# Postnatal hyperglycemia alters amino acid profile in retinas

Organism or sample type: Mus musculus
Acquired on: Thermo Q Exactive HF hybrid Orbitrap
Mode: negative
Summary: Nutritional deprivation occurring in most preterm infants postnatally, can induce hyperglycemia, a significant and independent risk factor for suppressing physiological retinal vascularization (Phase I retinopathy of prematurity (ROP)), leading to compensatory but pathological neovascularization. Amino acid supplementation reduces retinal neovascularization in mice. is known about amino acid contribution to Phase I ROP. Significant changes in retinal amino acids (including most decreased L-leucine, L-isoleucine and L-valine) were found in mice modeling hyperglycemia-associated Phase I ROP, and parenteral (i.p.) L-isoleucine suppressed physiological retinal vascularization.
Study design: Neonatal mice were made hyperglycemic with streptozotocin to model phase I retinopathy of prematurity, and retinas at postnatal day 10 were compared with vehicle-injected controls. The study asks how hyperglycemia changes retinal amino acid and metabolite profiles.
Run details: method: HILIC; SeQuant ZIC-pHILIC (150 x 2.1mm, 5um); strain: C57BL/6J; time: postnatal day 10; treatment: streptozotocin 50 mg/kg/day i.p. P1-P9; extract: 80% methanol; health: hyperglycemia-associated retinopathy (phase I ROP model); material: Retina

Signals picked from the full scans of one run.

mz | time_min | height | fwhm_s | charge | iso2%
306.1555 | 4.93 | 1.8e4 | 35 | - | -
154.9462 | 4.98 | 3.4e4 | 118 | - | -
173.9564 | 4.98 | 2.4e4 | 80 | - | -
232.1184 | 5.02 | 2.1e4 | 35 | - | -
168.9983 | 5.05 | 2.1e4 | 19 | - | -
146.0600 | 5.07 | 3.4e4 | 26 | - | -
162.0042 | 5.09 | 1.1e5 | 44 | 1 | -
251.1041 | 5.09 | 1.8e4 | 58 | - | -
133.0588 | 5.11 | 3.4e4 | 107 | - | -
185.0824 | 5.11 | 3.1e4 | 12 | - | -
242.1041 | 5.11 | 2.0e4 | 58 | - | -
143.0351 | 5.11 | 1.9e4 | 7 | - | -
269.1153 | 5.11 | 1.6e4 | 59 | - | -
188.0568 | 5.14 | 4.3e4 | 107 | - | -
151.0059 | 5.16 | 1.8e4 | 21 | - | -
180.0326 | 5.16 | 1.7e4 | 22 | - | -
137.0345 | 5.18 | 7.2e4 | 28 | - | -
362.0662 | 5.18 | 3.5e4 | 13 | - | -
106.0198 | 5.21 | 5.4e4 | 20 | - | -
249.0487 | 5.21 | 3.0e4 | 20 | - | -
147.0665 | 5.23 | 1.1e5 | 11 | - | -
184.0619 | 5.23 | 3.4e4 | 10 | - | -
135.0300 | 5.23 | 3.2e4 | 14 | - | -
185.0824 | 5.23 | 2.7e4 | 11 | - | -
143.0350 | 5.23 | 1.5e4 | 9 | - | -
290.0627 | 5.25 | 8.6e4 | 21 | 1 | -
177.0217 | 5.25 | 7.2e4 | 23 | - | -
85.0283 | 5.25 | 6.4e4 | 35 | - | -
263.0436 | 5.25 | 2.7e4 | 18 | - | -
140.9769 | 5.25 | 1.8e4 | 46 | - | -
94.9964 | 5.25 | 1.6e4 | 13 | - | -
121.0282 | 5.28 | 3.6e4 | 11 | - | -
311.0493 | 5.28 | 2.0e4 | 20 | - | -
289.0415 | 5.28 | 1.8e4 | 17 | - | -
96.9762 | 5.30 | 5.0e4 | 152 | - | -
210.0434 | 5.33 | 5.4e4 | 24 | - | -
106.0203 | 5.33 | 4.3e4 | 6 | - | -
94.9629 | 5.33 | 1.9e4 | 37 | - | -
121.0283 | 5.35 | 3.3e4 | 26 | - | -
217.1073 | 5.37 | 2.1e4 | 31 | - | -
204.0657 | 5.42 | 9.3e4 | 21 | 1 | -
249.9997 | 5.42 | 6.3e4 | 18 | - | -
147.0665 | 5.44 | 8.9e4 | 15 | - | -
166.0555 | 5.44 | 4.6e4 | 21 | - | -
271.9819 | 5.44 | 4.2e4 | 17 | - | -
185.0824 | 5.44 | 2.6e4 | 11 | - | -
135.0300 | 5.44 | 2.3e4 | 9 | - | -
143.0351 | 5.44 | 1.6e4 | 9 | - | -
339.9827 | 5.47 | 1.0e5 | 17 | 1 | 11
229.1438 | 5.47 | 2.5e4 | 34 | - | -
250.9950 | 5.47 | 2.1e4 | 18 | - | -
206.0096 | 5.49 | 9.7e4 | 17 | - | -
355.0248 | 5.49 | 5.8e4 | 14 | - | -
311.9744 | 5.49 | 4.1e4 | 18 | - | -
377.9463 | 5.49 | 1.6e4 | 18 | - | -
252.0872 | 5.52 | 6.8e4 | 25 | - | -
167.0162 | 5.52 | 3.1e4 | 18 | - | -
151.0113 | 5.52 | 1.8e4 | 14 | - | -
165.9786 | 5.54 | 4.3e4 | 11 | - | -
143.0352 | 5.56 | 1.9e4 | 21 | - | -
304.0969 | 5.58 | 7.5e4 | 35 | - | -
134.0736 | 5.58 | 4.3e4 | 7 | - | -
162.0219 | 5.60 | 6.4e4 | 22 | - | -
455.0966 | 5.60 | 3.3e4 | 12 | - | -
292.1398 | 5.60 | 2.0e4 | 25 | - | -
105.0446 | 5.62 | 9.1e4 | 5 | - | -
184.0619 | 5.65 | 3.3e4 | 18 | - | -
135.0300 | 5.65 | 2.4e4 | 9 | - | -
185.0823 | 5.65 | 2.1e4 | 15 | - | -
192.0326 | 5.67 | 3.2e4 | 23 | - | -
128.9406 | 5.67 | 3.0e4 | 13 | - | -
429.1192 | 5.69 | 1.6e4 | 13 | - | -
134.0723 | 5.71 | 3.2e4 | 9 | - | -
329.0669 | 5.71 | 2.2e4 | 28 | - | -
133.0392 | 5.71 | 1.8e4 | 7 | - | -
127.8961 | 5.71 | 1.8e4 | 93 | - | -
330.0881 | 5.74 | 4.1e4 | 24 | - | -
489.1742 | 5.74 | 3.9e4 | 12 | - | -
348.0133 | 5.74 | 2.3e4 | 21 | - | -
434.0279 | 5.74 | 1.9e4 | 28 | - | -
394.0354 | 5.78 | 4.7e4 | 26 | - | -
220.0391 | 5.78 | 2.5e4 | 16 | - | -
346.0152 | 5.78 | 1.8e4 | 26 | - | -
176.0376 | 5.78 | 1.6e4 | 24 | - | -
91.0052 | 5.78 | 1.6e4 | 47 | - | -
541.1720 | 5.80 | 1.3e5 | 16 | 1 | -
555.1682 | 5.80 | 1.1e5 | 19 | 1 | -
332.0609 | 5.80 | 6.4e4 | 25 | 1 | -
267.0866 | 5.80 | 4.8e4 | 22 | - | -
577.1504 | 5.80 | 3.9e4 | 19 | 1 | -
217.1186 | 5.80 | 3.2e4 | 19 | - | -
436.1946 | 5.80 | 3.0e4 | 20 | - | -
160.0619 | 5.80 | 2.9e4 | 12 | - | -
121.0282 | 5.80 | 2.8e4 | 7 | - | -
372.0534 | 5.80 | 2.8e4 | 29 | - | -
448.0405 | 5.80 | 2.4e4 | 28 | - | -
499.1593 | 5.80 | 2.3e4 | 23 | - | -
327.1055 | 5.80 | 1.7e4 | 20 | - | -
540.1758 | 5.83 | 3.5e4 | 16 | - | -
161.0458 | 5.83 | 3.0e4 | 8 | - | -
135.0301 | 5.83 | 2.1e4 | 27 | - | -
504.2214 | 5.83 | 2.0e4 | 20 | - | -
178.0723 | 5.83 | 1.7e4 | 14 | - | -
159.0665 | 5.85 | 1.1e5 | 23 | - | -
105.0446 | 5.85 | 9.4e4 | 14 | - | -
131.0702 | 5.85 | 4.2e4 | 29 | - | -
184.0620 | 5.85 | 3.3e4 | 14 | - | -
185.0823 | 5.85 | 2.3e4 | 18 | - | -
637.1607 | 5.85 | 1.8e4 | 23 | - | -
133.9616 | 5.85 | 1.6e4 | 13 | - | -
94.9964 | 5.87 | 1.8e4 | 24 | - | -
222.8530 | 5.87 | 1.6e4 | 21 | - | -
155.0451 | 5.90 | 5.0e4 | 21 | - | -
223.0754 | 5.90 | 2.4e4 | 25 | - | -
237.0544 | 5.90 | 2.3e4 | 18 | - | -
266.1684 | 5.90 | 2.1e4 | 15 | - | -
156.0280 | 5.90 | 1.7e4 | 20 | - | -
134.0735 | 5.92 | 1.3e5 | 26 | 1 | -
399.1089 | 5.92 | 1.2e5 | 21 | 1 | -
170.9958 | 5.92 | 4.3e4 | 111 | - | -
403.1160 | 5.92 | 4.1e4 | 19 | - | -
477.1771 | 5.92 | 3.9e4 | 25 | - | -
404.0332 | 5.92 | 1.8e4 | 31 | - | -
266.1658 | 5.92 | 1.7e4 | 12 | - | -
121.0283 | 5.94 | 3.0e4 | 30 | - | -
161.0459 | 5.98 | 3.4e4 | 16 | - | -
184.0620 | 5.98 | 3.0e4 | 11 | - | -
507.1820 | 5.98 | 2.8e4 | 15 | - | -
173.0460 | 5.98 | 1.6e4 | 14 | - | -
166.0169 | 6.00 | 1.0e5 | 5 | - | -
232.9241 | 6.00 | 2.3e4 | 10 | - | -
112.9625 | 6.00 | 2.0e4 | 15 | - | -
378.0723 | 6.02 | 2.8e4 | 12 | - | -
195.0323 | 6.02 | 2.2e4 | 19 | - | -
105.0446 | 6.04 | 7.7e4 | 41 | - | -
218.1602 | 6.04 | 3.9e4 | 22 | - | -
187.0617 | 6.04 | 3.0e4 | 14 | - | -
236.0921 | 6.04 | 2.7e4 | 22 | - | -
94.9959 | 6.04 | 2.3e4 | 28 | - | -
219.0999 | 6.04 | 1.9e4 | 26 | - | -
231.1343 | 6.04 | 1.5e4 | 26 | - | -
71.0126 | 6.06 | 7.0e4 | 20 | - | -
281.0987 | 6.06 | 6.4e4 | 19 | - | -
391.1041 | 6.06 | 5.0e4 | 13 | - | -
309.1123 | 6.08 | 6.9e4 | 23 | 1 | -
189.0031 | 6.08 | 6.1e4 | 23 | - | -
146.0811 | 6.08 | 5.3e4 | 23 | - | -
144.0291 | 6.08 | 3.0e4 | 18 | - | -
322.0767 | 6.08 | 2.7e4 | 22 | - | -
126.0020 | 6.08 | 1.8e4 | 17 | - | -
459.1959 | 6.08 | 1.8e4 | 15 | - | -
218.0438 | 6.15 | 3.9e4 | 19 | - | -
343.1177 | 6.15 | 3.6e4 | 13 | - | -
274.1115 | 6.15 | 2.4e4 | 30 | - | -
94.9625 | 6.15 | 2.2e4 | 18 | - | -
262.0669 | 6.17 | 7.0e4 | 21 | 1 | -
110.9568 | 6.17 | 6.8e4 | 12 | - | -
392.0685 | 6.17 | 5.5e4 | 15 | - | -
184.9670 | 6.17 | 3.8e4 | 32 | - | -
180.0405 | 6.17 | 2.6e4 | 16 | - | -
134.9719 | 6.17 | 2.2e4 | 26 | - | -
221.0925 | 6.17 | 1.6e4 | 20 | - | -
228.9312 | 6.19 | 6.4e4 | 25 | - | -
188.0552 | 6.19 | 3.4e4 | 15 | - | -
206.0460 | 6.19 | 2.7e4 | 28 | - | -
346.0493 | 6.19 | 2.6e4 | 19 | - | -
294.9032 | 6.21 | 1.8e4 | 21 | - | -
194.9390 | 6.23 | 2.8e4 | 31 | - | -
218.1622 | 6.23 | 2.4e4 | 20 | - | -
156.9420 | 6.23 | 1.8e4 | 32 | - | -
350.0506 | 6.26 | 9.4e4 | 12 | 1 | 35
147.0664 | 6.26 | 5.9e4 | 7 | - | -
122.9663 | 6.26 | 5.9e4 | 31 | - | -
166.9563 | 6.26 | 4.4e4 | 32 | - | -
324.0464 | 6.26 | 2.7e4 | 10 | - | -
82.9390 | 6.26 | 2.7e4 | 12 | - | -
218.0079 | 6.28 | 8.1e4 | 12 | - | -
96.9762 | 6.28 | 5.9e4 | 41 | - | -
167.9306 | 6.28 | 3.8e4 | 12 | - | -
220.0049 | 6.28 | 2.8e4 | 11 | - | -
161.0459 | 6.28 | 2.2e4 | 10 | - | -
250.0361 | 6.30 | 2.4e4 | 20 | - | -
124.9997 | 6.30 | 2.1e4 | 17 | - | -
339.9827 | 6.30 | 1.9e4 | 12 | - | -
293.9640 | 6.30 | 1.7e4 | 17 | - | -
258.9205 | 6.30 | 1.7e4 | 24 | - | -
82.9665 | 6.33 | 7.2e4 | 7 | - | -
148.0062 | 6.33 | 4.8e4 | 18 | - | -
152.0133 | 6.33 | 2.0e4 | 17 | - | -
88.0392 | 6.35 | 6.3e4 | 48 | - | -
334.8963 | 6.35 | 4.4e4 | 15 | - | -
84.9640 | 6.35 | 3.1e4 | 12 | - | -
227.9917 | 6.35 | 2.9e4 | 17 | - | -
192.8906 | 6.37 | 9.8e4 | 13 | - | -
258.9159 | 6.37 | 9.5e4 | 14 | - | -
271.9610 | 6.37 | 8.6e4 | 14 | - | -
147.0664 | 6.37 | 5.0e4 | 7 | - | -
257.9184 | 6.37 | 2.0e4 | 15 | - | -
124.9424 | 6.37 | 1.5e4 | 14 | - | -
187.9989 | 6.40 | 7.5e4 | 18 | - | -
164.0567 | 6.40 | 5.7e4 | 21 | - | -
190.0170 | 6.40 | 5.1e4 | 21 | - | -
122.9454 | 6.40 | 5.0e4 | 14 | - | -
228.9103 | 6.40 | 3.2e4 | 15 | - | -
243.0245 | 6.40 | 1.6e4 | 18 | - | -
166.9355 | 6.40 | 1.6e4 | 14 | - | -
203.0317 | 6.42 | 4.2e4 | 18 | - | -
256.9701 | 6.42 | 3.1e4 | 18 | - | -
272.9651 | 6.42 | 3.1e4 | 10 | - | -
286.9937 | 6.42 | 2.4e4 | 14 | - | -
206.9281 | 6.42 | 2.0e4 | 15 | - | -
194.0240 | 6.42 | 1.9e4 | 22 | - | -
294.0417 | 6.42 | 1.6e4 | 14 | - | -
163.0390 | 6.44 | 3.7e4 | 21 | - | -
144.9534 | 6.44 | 3.4e4 | 14 | - | -
273.9580 | 6.44 | 2.8e4 | 15 | - | -
231.0439 | 6.44 | 2.1e4 | 21 | - | -
84.9357 | 6.46 | 3.5e4 | 12 | - | -
135.0440 | 6.49 | 5.0e4 | 23 | - | -
370.9872 | 6.49 | 1.8e4 | 10 | - | -
165.9780 | 6.49 | 1.8e4 | 17 | - | -
293.0211 | 6.49 | 1.7e4 | 21 | - | -
91.0052 | 6.49 | 1.6e4 | 33 | - | -
118.9170 | 6.51 | 3.4e4 | 16 | - | -
349.0054 | 6.51 | 3.3e4 | 13 | - | -
187.1078 | 6.51 | 2.2e4 | 23 | - | -
133.0508 | 6.54 | 1.4e5 | 15 | - | -
160.0618 | 6.54 | 3.0e4 | 7 | - | -
185.0824 | 6.54 | 2.7e4 | 9 | - | -
173.0459 | 6.54 | 2.2e4 | 27 | - | -
328.0207 | 6.54 | 1.8e4 | 15 | - | -
242.1040 | 6.54 | 1.7e4 | 6 | - | -
181.0930 | 6.54 | 1.7e4 | 11 | - | -
144.0655 | 6.54 | 1.7e4 | 21 | - | -
161.0458 | 6.56 | 2.7e4 | 12 | - | -
432.0692 | 6.56 | 1.6e4 | 11 | - | -
371.0082 | 6.59 | 3.6e4 | 15 | - | -
305.0364 | 6.61 | 1.3e5 | 16 | 1 | -
110.9973 | 6.61 | 6.7e4 | 18 | - | -
111.0393 | 6.61 | 6.2e4 | 12 | - | -
112.0158 | 6.61 | 3.6e4 | 12 | - | -
242.9923 | 6.61 | 2.7e4 | 21 | - | -
349.0264 | 6.61 | 1.8e4 | 15 | - | -
95.9790 | 6.64 | 1.0e5 | 190 | - | -
116.9273 | 6.64 | 3.5e4 | 31 | - | -
531.0958 | 6.64 | 2.9e4 | 13 | - | -
243.1289 | 6.64 | 2.7e4 | 11 | - | -
509.1136 | 6.66 | 7.0e4 | 13 | 1 | -
110.0235 | 6.66 | 5.3e4 | 21 | - | -
515.1089 | 6.66 | 4.8e4 | 12 | 1 | -
142.0498 | 6.66 | 3.0e4 | 22 | - | -
454.1499 | 6.66 | 2.8e4 | 19 | - | -
381.0061 | 6.66 | 2.6e4 | 15 | - | -
301.1401 | 6.66 | 2.5e4 | 23 | - | -
309.0337 | 6.66 | 1.7e4 | 18 | - | -
157.0509 | 6.68 | 1.0e5 | 11 | - | -
147.0665 | 6.68 | 8.1e4 | 15 | - | -
106.0593 | 6.68 | 4.0e4 | 19 | - | -
298.1057 | 6.68 | 3.8e4 | 22 | - | -
200.0556 | 6.68 | 2.8e4 | 23 | - | -
244.0588 | 6.68 | 2.7e4 | 20 | - | -
452.1052 | 6.68 | 2.5e4 | 11 | - | -
495.1175 | 6.68 | 1.9e4 | 15 | - | -
433.0732 | 6.71 | 4.2e4 | 18 | - | -
430.1228 | 6.71 | 3.8e4 | 15 | - | -
121.0282 | 6.71 | 3.2e4 | 34 | - | -
184.0616 | 6.71 | 2.9e4 | 10 | - | -
322.9881 | 6.71 | 2.4e4 | 20 | - | -
542.1756 | 6.71 | 2.2e4 | 12 | - | -
481.1938 | 6.71 | 2.1e4 | 19 | - | -
139.0501 | 6.71 | 2.1e4 | 29 | - | -
156.0655 | 6.71 | 2.1e4 | 21 | - | -
304.0783 | 6.71 | 1.6e4 | 19 | - | -
110.9979 | 6.74 | 6.3e4 | 16 | - | -
423.0645 | 6.74 | 3.1e4 | 14 | - | -
242.9946 | 6.74 | 2.8e4 | 16 | - | -
413.1676 | 6.74 | 2.2e4 | 19 | - | -
360.9979 | 6.74 | 1.8e4 | 19 | - | -
328.0447 | 6.76 | 6.4e4 | 21 | 1 | -
89.0379 | 6.76 | 3.9e4 | 9 | - | -
348.0683 | 6.76 | 1.9e4 | 15 | - | -
80.0242 | 6.76 | 1.8e4 | 16 | - | -
150.0219 | 6.79 | 1.3e5 | 19 | 1 | -
401.0824 | 6.79 | 8.8e4 | 13 | 1 | -
424.1028 | 6.79 | 5.0e4 | 16 | - | -
248.0534 | 6.79 | 2.7e4 | 10 | - | -
324.9860 | 6.79 | 2.4e4 | 22 | - | -
435.0890 | 6.79 | 2.4e4 | 18 | - | -
341.0389 | 6.79 | 1.7e4 | 20 | - | -
180.0326 | 6.81 | 8.8e4 | 19 | - | -
173.0945 | 6.81 | 8.5e4 | 10 | - | -
164.1089 | 6.81 | 7.4e4 | 16 | - | -
255.0440 | 6.81 | 5.5e4 | 19 | - | -
217.0835 | 6.81 | 5.5e4 | 6 | - | -
344.0737 | 6.81 | 3.8e4 | 16 | - | -
425.0130 | 6.81 | 3.4e4 | 18 | - | -
204.0633 | 6.81 | 3.1e4 | 15 | - | -
94.9629 | 6.81 | 2.9e4 | 13 | - | -
499.1142 | 6.81 | 2.8e4 | 12 | - | -
351.1323 | 6.81 | 2.4e4 | 14 | - | -
94.9964 | 6.81 | 2.3e4 | 19 | - | -
188.0932 | 6.81 | 2.2e4 | 21 | - | -
417.1643 | 6.81 | 1.9e4 | 14 | - | -
588.1440 | 6.81 | 1.8e4 | 10 | - | -
147.0440 | 6.83 | 1.4e5 | 16 | 1 | -
159.0665 | 6.83 | 1.3e5 | 16 | - | -
146.0712 | 6.83 | 5.9e4 | 35 | - | -
338.0366 | 6.83 | 5.7e4 | 21 | - | -
162.0774 | 6.83 | 5.4e4 | 34 | - | -
161.0459 | 6.83 | 4.0e4 | 36 | - | -
120.0442 | 6.83 | 4.0e4 | 13 | - | -
148.0617 | 6.83 | 4.0e4 | 34 | - | -
106.0205 | 6.83 | 3.9e4 | 14 | - | -
106.0599 | 6.83 | 3.6e4 | 23 | - | -
203.0930 | 6.83 | 3.1e4 | 26 | - | -
239.1044 | 6.83 | 2.6e4 | 23 | - | -
156.0742 | 6.83 | 2.0e4 | 15 | - | -
218.0674 | 6.83 | 1.8e4 | 16 | - | -
410.1565 | 6.83 | 1.5e4 | 11 | - | -
245.0773 | 6.85 | 1.2e5 | 16 | 1 | -
406.0922 | 6.85 | 5.3e4 | 12 | - | -
509.1532 | 6.85 | 2.9e4 | 10 | - | -
165.0677 | 6.85 | 2.7e4 | 17 | - | -
341.0793 | 6.88 | 3.7e4 | 9 | - | -
381.1162 | 6.88 | 3.1e4 | 13 | - | -
287.0704 | 6.88 | 2.8e4 | 24 | - | -
322.0552 | 6.88 | 2.4e4 | 9 | - | -
203.1028 | 6.88 | 1.6e4 | 14 | - | -
333.0936 | 6.88 | 1.5e4 | 7 | - | -
171.0666 | 6.90 | 1.3e5 | 35 | - | -
157.0509 | 6.90 | 1.3e5 | 19 | 1 | -
105.0446 | 6.90 | 1.2e5 | 20 | - | -
147.0665 | 6.90 | 1.1e5 | 19 | - | -
108.0191 | 6.90 | 1.0e5 | 23 | - | -
135.0012 | 6.90 | 1.0e5 | 9 | - | -
149.0457 | 6.90 | 9.5e4 | 35 | - | -
189.0772 | 6.90 | 9.3e4 | 17 | - | -
190.0725 | 6.90 | 8.3e4 | 25 | - | -
198.0776 | 6.90 | 7.0e4 | 44 | - | -
216.0883 | 6.90 | 6.1e4 | 25 | - | -
225.0887 | 6.90 | 5.5e4 | 36 | - | -
200.0932 | 6.90 | 5.3e4 | 23 | - | -
135.0664 | 6.90 | 4.5e4 | 17 | - | -
164.1074 | 6.90 | 4.1e4 | 21 | - | -
151.0613 | 6.90 | 3.3e4 | 23 | - | -
133.0396 | 6.90 | 3.3e4 | 34 | - | -
196.0620 | 6.90 | 3.2e4 | 31 | - | -
146.0348 | 6.90 | 3.0e4 | 26 | - | -
69.0082 | 6.90 | 2.6e4 | 26 | - | -
257.1152 | 6.90 | 2.5e4 | 22 | - | -
174.0662 | 6.90 | 2.4e4 | 39 | - | -
170.0461 | 6.90 | 2.2e4 | 21 | - | -
168.0768 | 6.90 | 2.2e4 | 22 | - | -
108.0321 | 6.90 | 2.1e4 | 34 | - | -
255.0995 | 6.90 | 2.1e4 | 19 | - | -
178.0724 | 6.90 | 2.1e4 | 19 | - | -
143.0350 | 6.90 | 2.0e4 | 27 | - | -
192.0881 | 6.90 | 1.9e4 | 12 | - | -
176.0567 | 6.90 | 1.9e4 | 44 | - | -
180.0768 | 6.90 | 1.8e4 | 26 | - | -
182.0461 | 6.90 | 1.7e4 | 22 | - | -
207.0877 | 6.90 | 1.7e4 | 11 | - | -
223.0729 | 6.90 | 1.6e4 | 22 | - | -
220.0831 | 6.90 | 1.6e4 | 19 | - | -
197.0571 | 6.90 | 1.6e4 | 13 | - | -
136.0270 | 6.92 | 1.2e5 | 18 | - | -
300.1098 | 6.92 | 1.2e5 | 12 | 1 | -
480.1125 | 6.92 | 7.1e4 | 14 | - | -
350.1089 | 6.92 | 4.7e4 | 25 | - | -
332.1192 | 6.92 | 3.6e4 | 19 | - | -
310.1371 | 6.92 | 2.8e4 | 10 | - | -
222.8570 | 6.92 | 2.7e4 | 12 | - | -
412.9702 | 6.92 | 1.6e4 | 10 | - | -
271.0694 | 6.94 | 9.9e4 | 14 | - | -
346.1188 | 6.94 | 5.5e4 | 18 | - | -
502.0945 | 6.94 | 2.2e4 | 13 | - | -
318.0815 | 6.94 | 2.2e4 | 11 | - | -
335.0761 | 6.94 | 1.9e4 | 12 | - | -
348.0639 | 6.94 | 1.9e4 | 8 | - | -
177.0772 | 6.96 | 8.7e4 | 25 | - | -
172.0619 | 6.96 | 6.7e4 | 36 | - | -
144.0555 | 6.96 | 5.5e4 | 25 | - | -
184.0619 | 6.96 | 4.7e4 | 29 | - | -
96.0555 | 6.96 | 4.0e4 | 35 | - | -
133.0588 | 6.96 | 3.2e4 | 34 | - | -
230.1041 | 6.96 | 3.2e4 | 17 | - | -
201.0885 | 6.96 | 2.5e4 | 22 | - | -
205.0722 | 6.96 | 2.1e4 | 8 | - | -
149.0538 | 6.96 | 1.7e4 | 11 | - | -
109.0507 | 6.96 | 1.6e4 | 19 | - | -
82.0399 | 6.98 | 1.3e5 | 21 | - | -
162.0662 | 6.98 | 8.2e4 | 33 | - | -
135.0022 | 6.98 | 8.1e4 | 13 | - | -
202.0725 | 6.98 | 7.2e4 | 29 | - | -
108.0384 | 6.98 | 5.1e4 | 26 | - | -
106.0199 | 6.98 | 4.8e4 | 36 | - | -
106.0594 | 6.98 | 4.5e4 | 13 | - | -
451.0719 | 6.98 | 4.3e4 | 13 | - | -
212.0933 | 6.98 | 3.9e4 | 27 | - | -
84.0192 | 6.98 | 3.6e4 | 22 | - | -
